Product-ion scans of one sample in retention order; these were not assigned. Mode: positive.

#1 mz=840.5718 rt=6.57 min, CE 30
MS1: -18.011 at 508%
m/z | Relative intensity
:-: | :-:
184.0732 | 100
185.0765 | 16
186.0781 | 5

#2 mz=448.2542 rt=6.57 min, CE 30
m/z | Relative intensity
:-: | :-:
150.1064 | 100
202.8406 | 97
225.9907 | 94
301.7802 | 87

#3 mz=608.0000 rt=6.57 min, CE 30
m/z | Relative intensity
:-: | :-:
202.1068 | 100
557.5778 | 75

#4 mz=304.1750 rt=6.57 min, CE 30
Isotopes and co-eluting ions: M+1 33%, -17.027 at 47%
m/z | Relative intensity
:-: | :-:
53.1825 | 83
59.0246 | 86
62.1575 | 83
66.3030 | 83
283.5345 | 100

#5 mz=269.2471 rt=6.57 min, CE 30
m/z | Relative intensity
:-: | :-:
123.0801 | 88
179.8516 | 100
181.8000 | 89
181.8799 | 94

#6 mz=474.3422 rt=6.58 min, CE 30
m/z | Relative intensity
:-: | :-:
57.8318 | 73
60.8012 | 73
62.4467 | 83
130.5464 | 83
153.7615 | 64
321.8048 | 72
366.7352 | 100

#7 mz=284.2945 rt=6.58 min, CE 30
m/z | Relative intensity
:-: | :-:
50.2080 | 32
65.6531 | 32
69.3491 | 28
75.7741 | 30
81.0138 | 33
117.4245 | 28
130.7355 | 34
284.2939 | 100

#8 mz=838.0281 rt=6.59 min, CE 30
m/z | Relative intensity
:-: | :-:
146.9816 | 4
184.0732 | 100
524.3155 | 5
665.4537 | 8

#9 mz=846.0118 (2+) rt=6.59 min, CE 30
m/z | Relative intensity
:-: | :-:
165.7415 | 9
184.0730 | 74
341.1802 | 14
428.5841 | 8
524.3151 | 100
525.3185 | 26
543.2883 | 12
686.2551 | 14
694.3996 | 11
756.0533 | 10
864.4885 | 34
865.4889 | 13
1166.7047 | 11
1588.3599 | 9

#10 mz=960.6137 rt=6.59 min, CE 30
m/z | Relative intensity
:-: | :-:
116.0994 | 24
135.0279 | 26
166.1594 | 62
184.0725 | 25
184.1700 | 65
202.1086 | 26
285.1811 | 42
485.2888 | 21
942.1234 | 65
942.6272 | 100
943.1484 | 46

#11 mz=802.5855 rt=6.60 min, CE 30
m/z | Relative intensity
:-: | :-:
184.0732 | 100

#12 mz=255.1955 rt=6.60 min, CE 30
m/z | Relative intensity
:-: | :-:
51.3986 | 98
54.0210 | 84
60.4466 | 87
78.0315 | 95
101.8296 | 95
189.7173 | 100

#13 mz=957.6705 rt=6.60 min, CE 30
m/z | Relative intensity
:-: | :-:
184.0731 | 100
204.7852 | 8
216.7932 | 7
475.5570 | 8

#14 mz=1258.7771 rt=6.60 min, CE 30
m/z | Relative intensity
:-: | :-:
184.0729 | 10
198.0909 | 9
341.1782 | 10
366.9400 | 7
524.3145 | 100
525.3154 | 29
694.3971 | 8
694.9002 | 10
845.5005 | 7
846.0165 | 7
864.4895 | 21
954.0279 | 7
1166.7120 | 12
1167.7147 | 8

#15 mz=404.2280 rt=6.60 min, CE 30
m/z | Relative intensity
:-: | :-:
163.9926 | 89
182.0718 | 89
205.1448 | 89
340.2062 | 100
341.0412 | 96

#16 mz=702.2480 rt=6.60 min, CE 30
m/z | Relative intensity
:-: | :-:
184.0754 | 79
230.2520 | 80
251.9439 | 100
363.8081 | 71
664.5733 | 90

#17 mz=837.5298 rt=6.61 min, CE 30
m/z | Relative intensity
:-: | :-:
125.0002 | 5
146.9821 | 8
184.0732 | 100
524.3111 | 12
665.4553 | 19
666.4530 | 8
789.4421 | 4

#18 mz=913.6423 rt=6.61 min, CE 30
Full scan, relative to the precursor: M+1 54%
m/z | Relative intensity
:-: | :-:
103.1398 | 22
104.9550 | 22
169.8497 | 26
184.0732 | 100

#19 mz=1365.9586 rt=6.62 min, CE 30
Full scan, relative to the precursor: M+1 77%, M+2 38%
m/z | Relative intensity
:-: | :-:
184.0731 | 100
826.5363 | 6

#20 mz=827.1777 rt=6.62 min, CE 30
m/z | Relative intensity
:-: | :-:
184.0734 | 100
185.0766 | 5

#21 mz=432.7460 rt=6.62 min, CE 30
m/z | Relative intensity
:-: | :-:
55.0135 | 26
86.0963 | 28
99.0433 | 33
119.0849 | 36
160.9474 | 28
182.8588 | 28
341.1789 | 100
342.1860 | 40

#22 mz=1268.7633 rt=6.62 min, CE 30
m/z | Relative intensity
:-: | :-:
184.0731 | 100
198.0892 | 18
325.3983 | 8
425.3948 | 7
524.3144 | 98
525.3179 | 28

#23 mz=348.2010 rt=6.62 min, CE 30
m/z | Relative intensity
:-: | :-:
54.9973 | 89
172.5390 | 89
267.6123 | 100

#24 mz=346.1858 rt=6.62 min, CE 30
m/z | Relative intensity
:-: | :-:
68.8172 | 100
116.5423 | 77
212.8358 | 81
281.7298 | 86
321.5130 | 78
334.7983 | 91

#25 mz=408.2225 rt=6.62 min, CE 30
m/z | Relative intensity
:-: | :-:
50.1220 | 91
104.9460 | 83
154.1490 | 75
169.2163 | 100

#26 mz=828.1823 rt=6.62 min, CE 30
m/z | Relative intensity
:-: | :-:
184.0733 | 100
185.0765 | 14

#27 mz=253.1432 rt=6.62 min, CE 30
m/z | Relative intensity
:-: | :-:
83.0027 | 100
116.2995 | 97
139.1484 | 94
229.3407 | 92

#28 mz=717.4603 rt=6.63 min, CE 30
m/z | Relative intensity
:-: | :-:
167.9893 | 90
184.0733 | 95
202.1073 | 100
233.2732 | 83

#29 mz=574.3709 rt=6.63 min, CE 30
m/z | Relative intensity
:-: | :-:
74.2503 | 90
117.0801 | 89
119.2645 | 100
150.0243 | 90

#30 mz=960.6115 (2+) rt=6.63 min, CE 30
m/z | Relative intensity
:-: | :-:
166.1589 | 26
184.0723 | 16
184.1695 | 23
194.6719 | 13
221.3080 | 16
590.3086 | 13
616.8730 | 17
621.0264 | 15
942.6271 | 100
943.1332 | 53
943.6288 | 22

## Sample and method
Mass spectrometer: Thermo Orbitrap ID-X Tribrid
Study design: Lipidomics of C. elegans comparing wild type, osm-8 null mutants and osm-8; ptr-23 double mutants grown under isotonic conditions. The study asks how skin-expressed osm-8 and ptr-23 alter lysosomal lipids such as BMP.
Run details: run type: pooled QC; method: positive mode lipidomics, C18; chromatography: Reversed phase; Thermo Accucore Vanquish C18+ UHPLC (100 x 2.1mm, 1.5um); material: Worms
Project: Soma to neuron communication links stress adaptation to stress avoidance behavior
